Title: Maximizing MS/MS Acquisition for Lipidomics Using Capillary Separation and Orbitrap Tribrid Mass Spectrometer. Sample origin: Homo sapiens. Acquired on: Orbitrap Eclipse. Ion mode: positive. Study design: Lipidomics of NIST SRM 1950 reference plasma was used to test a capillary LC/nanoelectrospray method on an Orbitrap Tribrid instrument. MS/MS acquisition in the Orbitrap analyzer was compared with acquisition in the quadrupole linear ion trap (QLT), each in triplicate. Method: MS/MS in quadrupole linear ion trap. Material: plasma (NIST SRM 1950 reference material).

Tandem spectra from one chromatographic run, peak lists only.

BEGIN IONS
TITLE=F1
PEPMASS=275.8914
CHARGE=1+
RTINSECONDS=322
222.0530 100
204.0110 64
99.0430 49
90.9520 44
225.9590 24
202.0391 20
257.9960 9
81.0280 9
100.0940 9
177.0651 8
56.9260 7
84.0980 7
142.0530 7
123.1211 7
248.0521 7
119.9430 6
55.0041 6
215.0370 6
END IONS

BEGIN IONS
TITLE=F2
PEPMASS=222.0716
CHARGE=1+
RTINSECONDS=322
149.0011 100
205.0510 24
72.9890 23
91.0850 19
93.0080 9
74.9721 7
179.0230 7
209.0480 6
100.0140 5
121.0710 5
176.9790 5
92.1090 4
95.0041 3
88.9930 3
73.9700 3
123.1251 3
68.9840 3
107.0971 2
END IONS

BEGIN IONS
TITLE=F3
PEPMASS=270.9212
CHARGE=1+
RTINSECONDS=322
142.0141 100
104.9890 86
242.8470 71
228.9450 62
134.9680 55
130.0280 53
81.0100 50
221.0100 42
56.9480 39
123.0920 38
202.9570 33
88.0880 30
82.9490 27
144.9600 26
54.9330 25
70.9960 23
57.9360 21
100.9950 21
END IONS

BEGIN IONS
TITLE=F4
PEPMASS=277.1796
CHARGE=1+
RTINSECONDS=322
58.0200 100
123.0911 78
236.0431 56
170.9510 54
81.0270 54
99.0650 45
56.9780 44
216.1170 42
59.9280 30
204.0910 29
258.0211 28
102.0951 28
232.1910 27
159.0101 25
260.3280 23
158.0480 22
201.8521 22
142.0230 22
END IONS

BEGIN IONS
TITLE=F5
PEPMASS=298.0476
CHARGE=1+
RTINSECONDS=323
227.9561 100
164.0050 90
226.0820 72
284.1950 70
215.9380 61
227.1680 53
280.3040 43
279.9150 43
91.0701 40
72.8961 35
87.9371 27
56.9560 26
230.0030 26
93.0100 21
231.1010 20
161.8960 19
67.1000 18
158.8850 17
END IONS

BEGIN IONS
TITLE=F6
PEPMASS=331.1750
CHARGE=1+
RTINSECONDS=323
98.9871 100
270.9321 25
108.0370 14
149.0100 14
91.0480 12
228.9070 12
302.8900 11
215.2151 9
174.9581 8
92.0670 7
240.9201 6
81.0260 6
195.0921 6
272.8010 5
73.0491 5
263.1190 5
176.9240 4
86.9900 4
END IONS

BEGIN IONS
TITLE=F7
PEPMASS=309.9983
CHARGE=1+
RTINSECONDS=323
101.0910 100
59.0180 40
164.0300 40
142.9931 38
202.1270 29
123.0701 28
56.9270 28
164.9740 23
81.0090 21
292.0240 19
101.9910 19
84.0780 18
260.1161 16
145.0251 16
60.0090 11
186.9711 11
245.9811 10
97.0571 10
END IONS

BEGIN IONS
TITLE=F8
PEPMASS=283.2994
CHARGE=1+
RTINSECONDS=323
142.0490 100
88.1151 36
56.9701 1
END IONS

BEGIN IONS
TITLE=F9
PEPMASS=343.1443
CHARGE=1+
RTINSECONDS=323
202.9720 100
220.9871 50
219.8510 39
202.0100 33
220.1850 33
327.0170 26
90.9790 22
144.1271 21
123.1170 15
163.9480 11
99.0010 10
104.9940 10
81.0730 10
88.9080 9
325.9890 9
193.1930 9
85.9931 8
102.0200 8
END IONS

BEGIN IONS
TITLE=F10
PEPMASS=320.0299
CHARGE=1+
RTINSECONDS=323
143.0150 100
302.1201 73
123.1570 59
201.9971 57
291.8600 56
164.0840 46
215.0760 42
212.0680 40
81.0200 39
90.9170 38
98.9781 35
124.0310 33
229.7681 32
196.8701 29
230.1710 28
284.7740 26
245.2891 25
83.9910 25
END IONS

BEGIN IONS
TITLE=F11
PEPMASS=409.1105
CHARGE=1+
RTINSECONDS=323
228.9211 100
271.1081 68
272.8770 29
340.9531 12
380.8250 7
211.0371 7
359.2930 6
349.3170 6
290.8910 6
288.8890 5
273.2341 5
337.0120 5
331.0461 5
68.9730 4
192.9790 4
102.1070 4
255.0181 4
390.9600 4
END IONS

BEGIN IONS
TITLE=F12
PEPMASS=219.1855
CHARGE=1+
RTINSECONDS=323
95.1031 100
140.8920 24
105.0471 18
159.0870 6
82.8960 6
203.1040 5
77.0081 4
201.0211 4
160.9740 4
145.0370 3
202.0080 3
107.0210 3
119.1260 3
149.1230 3
177.0081 2
91.0011 2
163.0431 2
81.0561 2
END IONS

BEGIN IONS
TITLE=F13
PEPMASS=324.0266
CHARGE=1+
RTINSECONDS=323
164.0640 100
102.0310 36
58.9741 34
81.0570 32
145.0971 32
201.0170 31
202.1990 31
100.9100 31
56.9570 24
201.8860 21
83.9721 19
91.0070 19
221.9381 16
182.9450 16
296.0870 14
184.0891 14
227.8590 14
143.0710 13
END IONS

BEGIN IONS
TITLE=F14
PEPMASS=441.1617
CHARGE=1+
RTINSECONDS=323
335.2760 100
216.1391 81
102.0701 74
334.7840 67
285.2240 48
184.1911 39
202.0990 34
392.2020 28
217.0741 23
234.2380 16
203.0470 14
81.0291 14
391.6501 13
283.9530 11
99.0360 11
234.7400 11
291.7070 10
385.2290 7
END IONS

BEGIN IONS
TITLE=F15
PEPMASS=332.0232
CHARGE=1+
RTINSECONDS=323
208.9021 100
148.9540 90
190.8800 37
98.9430 31
163.9750 21
314.1960 15
134.0340 12
227.0730 12
258.0491 10
315.1821 10
87.9140 9
97.1070 9
185.0961 9
81.0111 7
267.8110 7
91.0281 6
223.1040 6
230.0800 6
END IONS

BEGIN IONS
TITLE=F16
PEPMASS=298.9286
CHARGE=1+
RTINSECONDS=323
230.9290 100
281.0811 74
283.0420 49
57.0041 33
90.9640 31
54.9790 25
212.9340 25
227.1910 23
81.0260 23
82.9620 21
123.0850 19
228.9781 17
252.8820 17
270.7540 14
228.0201 13
284.7271 13
249.0360 12
115.0810 12
END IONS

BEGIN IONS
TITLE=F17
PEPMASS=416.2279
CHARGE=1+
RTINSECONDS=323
216.0880 100
217.1720 70
347.0100 65
123.1081 46
142.0331 45
90.9960 44
124.0991 41
202.0880 39
73.0121 36
348.9220 32
222.0600 27
347.3941 20
202.9910 20
332.7070 19
87.9910 16
344.9931 15
293.8030 13
137.0560 13
END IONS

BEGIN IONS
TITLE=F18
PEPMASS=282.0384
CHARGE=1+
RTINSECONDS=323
142.0090 100
268.0290 94
240.0511 92
56.9850 64
72.9571 62
149.9310 59
74.0280 46
89.0760 45
264.0300 45
86.9970 42
90.9510 40
126.0671 37
197.1151 37
225.8570 37
204.1640 31
163.8901 29
279.9270 28
85.0420 28
END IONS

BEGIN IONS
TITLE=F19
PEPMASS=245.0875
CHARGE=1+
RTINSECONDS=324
204.0361 100
222.0421 76
145.0680 6
84.0311 6
99.0411 5
202.0551 5
166.0410 5
83.0500 4
162.9810 3
102.0971 3
126.1150 3
217.0941 3
173.9710 3
227.0950 3
86.0360 3
160.8840 2
165.0890 2
56.9410 2
END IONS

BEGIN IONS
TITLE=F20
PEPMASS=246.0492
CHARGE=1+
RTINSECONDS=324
115.0600 100
164.0340 57
204.1190 55
69.0260 51
205.0770 37
102.1150 35
223.0300 31
84.0291 27
161.8930 26
101.0160 22
99.0820 19
54.9420 18
72.9601 17
189.0591 13
202.0340 12
83.0540 11
217.9971 11
221.8890 11
END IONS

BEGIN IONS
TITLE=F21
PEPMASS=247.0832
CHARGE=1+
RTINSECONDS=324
224.0130 100
100.0991 32
55.0000 11
218.9980 10
175.0410 7
167.9530 7
56.9481 6
229.1750 6
121.0480 5
205.1060 5
115.0410 5
162.9540 4
69.0430 4
204.0040 4
142.1140 4
148.9570 4
85.9540 4
189.0390 4
END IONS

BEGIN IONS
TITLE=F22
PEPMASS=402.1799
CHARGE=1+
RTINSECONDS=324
99.0010 100
296.1931 65
226.0311 59
240.0341 43
224.9951 39
222.0781 38
239.0520 31
100.0831 23
171.1520 22
300.1360 22
314.0710 18
221.1100 17
91.0280 14
167.0030 13
299.0420 12
73.0370 10
185.0680 10
227.0310 10
END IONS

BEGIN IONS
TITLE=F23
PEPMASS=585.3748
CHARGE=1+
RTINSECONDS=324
284.1260 100
202.1741 63
184.1100 52
385.3540 47
485.2990 34
449.4580 16
302.1971 14
402.1971 12
128.0560 12
123.0391 11
284.9720 9
283.7710 6
161.9930 6
228.0211 6
183.8010 6
166.1800 5
81.0831 4
467.3340 4
END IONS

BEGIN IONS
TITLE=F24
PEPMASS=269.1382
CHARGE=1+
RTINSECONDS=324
99.0770 100
163.9900 64
100.0930 57
56.8910 19
157.9520 15
69.0060 15
81.0130 13
71.0180 12
83.1111 9
128.9960 8
123.1640 6
109.0241 6
67.0290 6
102.8940 6
197.8900 5
246.7570 5
235.0621 5
101.9640 4
END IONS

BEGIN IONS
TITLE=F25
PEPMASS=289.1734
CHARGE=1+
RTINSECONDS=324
90.9741 100
148.0080 19
220.9630 16
289.1761 13
99.0991 9
166.1560 9
271.2020 4
56.9160 3
201.1691 3
158.8670 2
123.1540 2
135.0161 2
64.9170 2
228.8690 2
81.0120 2
278.8900 2
115.0210 2
95.0250 2
END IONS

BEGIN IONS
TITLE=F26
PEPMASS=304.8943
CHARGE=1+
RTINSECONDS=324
164.0401 100
102.1090 16
90.9310 12
123.1111 10
80.9900 8
202.1360 8
145.0591 8
143.1590 7
169.0010 6
245.1470 3
84.0201 3
215.0520 3
56.9110 2
193.0070 2
246.0110 2
58.0341 2
61.9651 2
85.0891 2
END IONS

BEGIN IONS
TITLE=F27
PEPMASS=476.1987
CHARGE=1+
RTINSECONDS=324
334.6800 100
372.1430 98
225.1080 92
411.8200 86
242.0850 78
297.0360 76
240.1020 75
226.9850 72
166.9680 68
223.0930 63
222.1111 59
228.0430 56
298.0740 56
284.6841 54
226.0570 53
239.1460 47
149.0260 42
102.1360 41
END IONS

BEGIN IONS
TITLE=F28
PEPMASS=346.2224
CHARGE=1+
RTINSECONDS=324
224.0341 100
102.1110 24
247.1020 24
103.0660 13
123.9820 12
290.9470 10
123.0860 10
142.9930 10
223.0640 9
142.0700 8
222.0861 8
100.0250 7
246.1790 6
80.9780 6
205.8930 5
204.0511 4
90.8801 4
57.0430 4
END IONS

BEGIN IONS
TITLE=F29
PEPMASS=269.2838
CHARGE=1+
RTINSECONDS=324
99.0421 100
54.9281 33
81.1080 6
57.0410 5
97.1000 4
68.9710 4
83.0750 3
125.0420 2
189.0081 2
209.1701 1
109.0990 1
149.0620 1
155.0510 1
85.0970 1
134.9441 1
END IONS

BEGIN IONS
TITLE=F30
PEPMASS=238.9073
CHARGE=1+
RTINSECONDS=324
221.1240 100
91.0080 56
44.9230 45
72.9910 32
89.0240 29
105.0870 24
123.1520 14
132.9300 11
196.9390 9
57.0001 9
108.9990 8
119.0870 8
171.0240 8
81.0840 8
149.0890 7
107.0150 7
97.0890 7
163.0001 7
END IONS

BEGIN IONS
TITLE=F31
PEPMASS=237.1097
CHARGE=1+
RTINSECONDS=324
237.1130 100
91.0401 57
58.9411 46
95.0800 39
56.9490 31
219.1320 29
81.0070 17
220.1960 17
200.9250 16
149.0580 15
93.0730 13
109.1050 12
139.0520 12
121.0430 12
54.9900 12
208.9691 11
83.0211 11
135.1001 11
END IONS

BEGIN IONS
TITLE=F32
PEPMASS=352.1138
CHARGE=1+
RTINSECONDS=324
99.0460 100
81.0400 13
229.2741 5
54.9090 5
101.0441 5
90.9370 5
282.2530 4
333.8181 4
228.9480 3
325.8451 3
163.9710 3
283.8360 3
298.0020 3
172.0851 3
326.2390 2
202.0161 2
305.8860 2
115.0360 2
END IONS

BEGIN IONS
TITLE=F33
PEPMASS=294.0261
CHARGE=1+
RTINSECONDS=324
226.0571 100
225.0500 48
72.9441 28
91.0150 24
227.9870 12
87.0321 11
91.9980 11
58.9511 8
74.0190 8
227.0970 5
278.0500 3
123.0851 3
84.0631 2
81.0040 2
208.8780 2
83.0600 2
212.1180 2
75.0680 2
END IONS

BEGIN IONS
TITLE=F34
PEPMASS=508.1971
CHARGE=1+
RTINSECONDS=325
244.0030 100
226.0611 49
508.2041 33
298.7430 12
427.8650 11
378.3580 11
367.3510 11
350.8750 11
490.2580 9
371.7740 9
90.8840 8
458.3700 7
366.9770 7
463.9420 7
327.1400 7
271.9780 7
210.2230 7
381.7080 6
END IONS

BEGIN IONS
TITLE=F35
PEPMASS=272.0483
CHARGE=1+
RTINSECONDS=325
163.9821 100
57.9961 44
123.1150 21
202.2260 16
102.0721 16
84.0031 14
80.9850 13
144.9720 12
56.9880 10
84.9370 8
142.0780 8
230.0290 8
99.0320 7
226.0190 7
254.1460 7
152.9800 7
140.1161 6
244.2000 6
END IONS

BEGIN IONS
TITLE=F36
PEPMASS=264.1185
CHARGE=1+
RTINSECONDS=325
222.0401 100
204.0340 57
264.1190 43
144.1430 10
206.0120 8
246.9801 7
80.9970 6
201.9711 6
246.1060 5
219.8760 5
221.0010 5
123.0900 4
87.0761 3
107.0101 2
190.0841 2
164.0170 2
240.9041 2
85.0080 2
END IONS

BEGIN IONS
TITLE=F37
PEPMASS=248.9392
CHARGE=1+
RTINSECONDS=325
161.0410 100
118.1020 74
193.1060 69
221.0140 47
56.9381 34
59.0190 25
86.0611 24
225.8690 20
213.0800 19
95.0060 18
133.1290 18
114.9371 15
175.0520 14
146.9420 14
188.9950 14
159.0331 13
230.9691 13
54.9621 11
END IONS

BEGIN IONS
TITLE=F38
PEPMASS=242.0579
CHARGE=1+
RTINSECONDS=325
157.9860 100
216.0410 91
126.0861 57
86.0250 48
175.9960 34
160.0280 31
164.0791 21
114.0620 19
234.1160 14
213.9960 13
102.1161 9
144.8660 7
58.0110 6
81.0770 6
129.8331 6
122.9451 4
178.0120 4
224.2541 4
END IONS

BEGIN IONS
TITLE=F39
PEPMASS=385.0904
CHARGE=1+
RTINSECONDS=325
102.0340 100
225.0441 67
239.1030 30
202.0721 28
221.1140 27
123.1380 26
335.2090 24
234.2000 23
184.1830 23
193.2050 15
149.0430 14
299.0720 14
284.0460 12
226.9830 12
81.0080 12
167.0060 11
285.2671 11
73.0181 11
END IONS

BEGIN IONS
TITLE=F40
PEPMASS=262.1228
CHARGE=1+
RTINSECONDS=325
202.0460 100
204.0910 43
99.1230 30
219.9850 28
244.0580 22
218.0021 19
160.0950 13
186.0901 11
84.9580 10
164.1131 10
200.0461 9
147.9481 9
125.9691 8
238.8611 7
222.0180 7
102.0100 7
211.1701 7
100.0220 6
END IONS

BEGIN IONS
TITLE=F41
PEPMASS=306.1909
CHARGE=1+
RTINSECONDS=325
99.0500 100
182.8540 57
165.0130 47
163.9280 42
73.0070 18
113.0910 13
176.0101 13
102.0031 9
202.1260 9
222.1480 7
214.9521 6
278.1641 6
69.0681 6
85.0570 5
144.9380 5
284.2721 5
142.9120 5
157.9481 5
END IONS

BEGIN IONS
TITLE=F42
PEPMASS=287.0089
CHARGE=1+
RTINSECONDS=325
98.9720 100
215.0530 62
68.9810 59
83.0380 52
167.0360 43
160.8761 33
90.8890 31
64.9420 31
97.0220 30
188.9180 26
80.9321 24
227.0960 24
158.9981 24
144.9971 24
125.0211 23
55.0030 23
241.0640 21
62.9611 19
END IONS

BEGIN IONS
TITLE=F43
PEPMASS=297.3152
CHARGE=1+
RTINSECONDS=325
227.0000 100
225.0780 37
90.9790 33
226.0690 23
54.9571 18
81.0060 18
56.9750 17
283.0190 16
93.0360 15
69.0381 15
97.0981 15
72.9380 14
281.0830 13
229.0920 12
111.0741 11
70.9461 10
227.7660 7
266.8860 7
END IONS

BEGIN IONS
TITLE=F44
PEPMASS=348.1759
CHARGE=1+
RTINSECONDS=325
98.9931 100
225.0950 60
183.9810 51
112.9950 39
164.0341 39
301.8661 38
141.9960 37
168.8390 28
80.9950 27
331.2630 25
295.0890 24
102.0810 22
125.0660 21
206.9270 20
202.0931 20
224.0030 19
169.1710 19
248.0410 18
END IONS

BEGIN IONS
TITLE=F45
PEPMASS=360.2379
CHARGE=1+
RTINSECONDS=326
102.0860 100
163.0230 57
216.0430 56
98.9940 51
159.1260 26
260.0020 24
123.0780 23
114.8941 17
99.9950 17
163.8990 15
105.0660 13
101.0061 11
84.0781 11
164.2050 10
342.0530 9
176.0520 9
54.9251 7
142.1651 7
END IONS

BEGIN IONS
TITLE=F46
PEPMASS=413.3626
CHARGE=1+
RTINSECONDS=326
301.2780 100
313.0641 80
102.1230 76
202.1440 76
56.9940 75
300.9410 63
123.1561 63
84.0850 56
100.9401 47
70.9960 43
111.0950 43
184.1050 40
129.1570 36
189.1570 33
284.6980 31
203.2140 30
58.0741 29
216.0451 27
END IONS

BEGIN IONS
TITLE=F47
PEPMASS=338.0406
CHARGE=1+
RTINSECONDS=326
101.0740 100
202.0461 86
319.9521 70
214.9590 64
102.0371 54
142.0581 47
292.1140 40
184.1571 36
145.0050 34
284.0710 33
193.2220 33
256.1460 30
90.9290 27
143.1631 26
164.1070 26
122.9170 23
196.9371 19
80.9850 18
END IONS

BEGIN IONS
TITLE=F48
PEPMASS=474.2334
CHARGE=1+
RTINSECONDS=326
216.1721 100
474.2380 67
260.2130 50
123.0870 40
159.0630 21
321.9860 12
176.0350 9
373.9601 7
174.1140 6
88.9361 6
443.3631 6
91.0141 5
355.9611 5
166.1821 5
119.9830 5
156.8201 4
81.0450 4
219.9850 4
END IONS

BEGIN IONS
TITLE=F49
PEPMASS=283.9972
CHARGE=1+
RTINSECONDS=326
142.0870 100
143.0320 96
88.0691 52
89.1090 19
54.9540 17
123.0321 6
202.0340 5
144.9581 4
55.8990 4
80.9970 4
84.1070 4
266.2150 3
56.9780 3
164.0911 3
252.0771 2
71.0370 2
260.8490 1
70.0910 1
END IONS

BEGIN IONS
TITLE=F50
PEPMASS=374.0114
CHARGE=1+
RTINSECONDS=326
164.0590 100
90.9751 75
72.8920 67
91.9261 52
251.1661 40
358.1630 40
285.9120 39
302.0210 38
213.1660 38
233.1641 35
288.2710 34
99.0600 33
84.9761 33
93.0190 31
356.0770 31
287.8680 30
301.0710 29
232.7620 29
END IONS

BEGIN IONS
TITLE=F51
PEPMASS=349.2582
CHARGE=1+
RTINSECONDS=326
147.0500 100
56.9630 35
148.9350 23
228.9880 22
314.0720 11
144.9821 10
208.0980 9
212.8850 8
100.1340 7
185.1120 7
224.7441 7
293.0240 7
203.1210 6
170.2000 6
286.9901 6
227.0091 6
115.0851 6
113.0420 6
END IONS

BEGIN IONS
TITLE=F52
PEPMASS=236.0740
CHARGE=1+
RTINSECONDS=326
180.1100 100
219.0540 80
56.9860 72
140.9170 42
58.0040 32
94.9581 26
178.9331 23
102.1210 19
59.0170 15
212.9620 13
123.1051 12
71.0191 10
204.0040 10
217.8580 8
218.1760 8
80.8840 7
190.0741 7
160.1990 7
END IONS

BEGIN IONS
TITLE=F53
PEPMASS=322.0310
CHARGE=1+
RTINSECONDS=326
123.0990 100
102.0400 99
202.1240 91
90.9090 91
163.9910 85
193.0360 75
216.1210 49
260.1410 44
246.0401 32
158.9930 32
98.9811 29
304.0760 24
302.0330 24
208.9861 23
144.9591 22
84.0791 21
100.9230 21
227.0611 20
END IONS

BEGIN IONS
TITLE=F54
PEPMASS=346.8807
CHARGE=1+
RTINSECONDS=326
224.0310 100
80.9451 45
90.9321 28
142.9721 24
247.0911 19
290.9290 16
311.0521 15
289.1070 13
222.9801 13
205.8370 12
142.1280 11
99.9950 11
207.1550 11
123.1300 10
301.0870 9
124.1610 9
278.9850 8
202.1881 8
END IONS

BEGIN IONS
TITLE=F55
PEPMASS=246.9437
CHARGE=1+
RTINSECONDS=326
224.0450 100
100.0580 33
168.0211 9
175.1941 9
54.9120 6
56.9070 5
204.1850 5
218.8840 5
146.0450 4
115.1151 4
229.1321 4
86.0681 4
149.0000 4
130.9310 4
121.0250 3
192.9780 3
203.0561 3
173.1630 3
END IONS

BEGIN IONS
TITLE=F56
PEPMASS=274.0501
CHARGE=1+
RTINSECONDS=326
202.0740 100
220.0790 40
164.0190 25
90.9140 11
230.2370 11
246.0361 11
101.9590 11
148.9310 10
141.9860 9
256.1721 9
56.9150 8
134.0451 7
73.9610 7
54.9380 7
165.9611 7
80.9750 6
99.0310 6
84.8921 6
END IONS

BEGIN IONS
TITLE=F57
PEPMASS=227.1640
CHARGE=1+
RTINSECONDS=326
54.9431 100
90.9370 65
83.0210 47
73.0451 23
84.9341 13
209.0100 3
85.9820 3
121.0870 2
102.9410 2
56.8900 2
126.0170 2
68.9370 2
123.0560 2
107.0810 2
83.9530 1
81.0130 1
99.0720 1
159.1190 1
END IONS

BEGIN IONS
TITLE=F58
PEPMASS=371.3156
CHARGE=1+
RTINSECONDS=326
286.9890 100
73.0820 92
91.0680 88
357.0370 56
129.0090 48
285.0410 35
231.8560 32
130.0600 30
102.0480 28
110.8950 27
123.1191 25
146.9820 24
355.2520 24
250.0370 24
74.0150 23
303.1131 22
301.1370 22
101.1290 21
END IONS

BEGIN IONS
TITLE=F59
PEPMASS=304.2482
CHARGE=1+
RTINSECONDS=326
111.1230 100
68.9691 37
113.1300 23
99.0240 16
199.1320 10
54.9340 8
143.0831 6
81.0751 6
215.1001 5
123.1090 4
101.9990 4
287.0880 4
73.0000 4
57.0100 4
102.9831 3
245.7250 3
220.1480 3
144.9330 3
END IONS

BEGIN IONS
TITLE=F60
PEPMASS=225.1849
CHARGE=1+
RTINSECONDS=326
105.0130 100
81.0370 82
196.9910 40
79.0001 38
147.0590 11
95.1250 10
57.0070 9
99.0230 8
68.9410 7
97.1321 7
90.9960 7
125.0450 6
207.1130 6
209.0490 6
109.1411 6
168.9810 5
123.0320 5
52.9510 5
END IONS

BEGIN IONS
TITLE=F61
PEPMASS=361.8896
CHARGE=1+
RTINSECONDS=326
90.9510 100
164.1230 23
225.8550 19
102.0190 16
239.1341 14
244.0461 9
215.9920 8
262.1380 7
142.0680 7
221.0220 7
238.2861 6
226.2620 6
345.3950 6
56.9940 6
275.8741 5
312.0650 5
303.9060 5
123.0390 5
END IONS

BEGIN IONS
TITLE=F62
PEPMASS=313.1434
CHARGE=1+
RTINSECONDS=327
102.1011 100
123.0950 58
193.1070 46
91.0300 41
81.0171 39
202.1481 37
226.1570 33
246.0610 29
149.0760 25
139.0741 25
203.0791 25
56.9790 24
54.9460 24
145.0281 23
92.1151 21
143.0670 20
121.1291 16
185.0460 13
END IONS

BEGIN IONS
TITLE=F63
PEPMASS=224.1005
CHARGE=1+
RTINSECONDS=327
100.0480 100
149.9471 40
167.9111 39
54.9271 28
142.0161 24
82.9880 23
204.0600 16
164.1211 15
88.0701 14
91.0810 13
148.8770 12
222.0640 12
72.9071 11
147.9150 9
177.9810 7
173.9110 6
205.7980 6
74.9830 6
END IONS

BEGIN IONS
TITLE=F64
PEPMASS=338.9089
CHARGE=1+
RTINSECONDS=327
271.0670 100
91.0380 69
221.0430 62
202.9921 61
243.0090 52
134.9231 38
194.2461 31
172.9940 26
140.8380 25
184.1000 23
71.0150 21
226.9961 21
321.1841 20
246.9171 19
105.0571 19
142.9931 17
202.2070 16
228.8791 15
END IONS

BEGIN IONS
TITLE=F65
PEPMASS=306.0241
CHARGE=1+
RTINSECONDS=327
99.0711 100
165.0540 72
164.0270 67
182.9190 60
123.0600 15
72.9191 13
54.9900 12
90.9970 12
145.0590 11
81.0650 10
84.0350 9
200.9931 8
56.9130 7
102.1420 7
97.0451 7
201.8990 7
250.0720 6
272.1030 6
END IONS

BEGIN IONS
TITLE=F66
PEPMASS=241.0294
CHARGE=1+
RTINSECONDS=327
157.9411 100
216.0420 96
86.0601 65
126.0930 62
175.8481 47
164.1331 44
159.9250 38
114.0630 29
213.9600 21
123.0850 14
81.0471 11
58.0180 8
88.0420 8
120.9901 6
83.9940 6
185.9760 5
115.0430 5
99.1290 5
END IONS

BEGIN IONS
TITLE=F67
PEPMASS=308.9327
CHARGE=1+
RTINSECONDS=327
90.9201 100
117.0260 42
172.9150 36
56.9030 34
240.9761 28
291.1330 27
80.9530 20
104.9040 19
123.1430 18
84.9321 18
254.9851 16
282.8980 16
251.0691 15
101.0270 15
212.9251 14
280.8920 14
231.1740 12
83.0561 12
END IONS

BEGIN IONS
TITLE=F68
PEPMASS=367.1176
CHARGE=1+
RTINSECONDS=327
243.9540 100
226.0570 58
298.9370 24
84.9170 20
230.8560 12
367.1200 11
90.9820 9
348.9410 7
58.9470 5
56.9740 5
261.9741 3
307.2680 3
270.9751 3
81.0250 3
83.0670 3
269.0510 2
111.0010 2
257.9141 2
END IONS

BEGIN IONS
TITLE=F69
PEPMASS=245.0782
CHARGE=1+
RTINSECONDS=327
204.0480 100
222.0220 69
145.0710 15
84.0911 13
201.9991 7
217.0260 5
126.1130 5
227.0580 4
100.0480 4
84.9991 4
98.9650 4
54.9580 4
162.8980 4
166.1871 4
164.9270 4
174.1620 4
189.1501 3
105.0851 3
END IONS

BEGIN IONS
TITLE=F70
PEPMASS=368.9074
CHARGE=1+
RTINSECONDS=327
298.9750 100
149.0701 98
167.0280 88
327.0720 30
281.0640 19
91.0250 11
300.7650 9
73.0360 8
301.1830 7
225.0101 7
232.9610 6
283.0530 6
168.9960 4
170.9680 4
298.1020 3
167.9381 2
227.0780 2
242.7911 1
END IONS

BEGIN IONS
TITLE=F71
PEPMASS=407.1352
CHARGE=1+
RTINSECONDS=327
102.0920 100
356.9790 75
334.8140 67
270.7501 42
123.0480 41
134.9450 33
271.1411 29
256.1300 28
339.0001 23
306.9710 22
233.9471 22
91.0121 21
310.7520 21
284.8890 21
103.0180 21
347.0280 20
293.1230 19
202.2280 18
END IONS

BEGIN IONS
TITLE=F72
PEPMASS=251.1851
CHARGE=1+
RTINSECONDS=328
59.0150 100
196.0800 49
235.2080 41
57.0020 35
229.0061 27
101.0630 21
197.9700 20
59.9520 20
149.9810 17
169.9350 16
85.0650 14
91.0890 14
210.9280 13
96.0290 12
148.9391 12
120.0251 11
83.1041 11
152.0971 11
END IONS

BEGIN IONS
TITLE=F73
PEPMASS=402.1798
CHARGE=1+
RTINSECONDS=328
227.0650 100
298.1690 100
149.0380 59
300.0901 50
241.1021 49
225.9700 47
301.9150 43
227.9540 40
70.9970 39
336.9210 38
296.9810 36
223.0031 36
231.0611 34
225.0370 34
167.0141 30
229.1761 29
80.8750 29
301.0280 29
END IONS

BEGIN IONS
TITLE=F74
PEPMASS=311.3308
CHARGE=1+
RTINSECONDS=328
239.0780 100
221.0990 78
225.0170 42
91.0340 34
226.9391 8
56.9191 6
83.0120 6
293.0870 4
96.9930 4
69.0070 3
101.0030 3
85.0110 3
123.1670 3
109.0310 2
240.9871 2
222.9870 2
149.1950 2
102.0281 2
END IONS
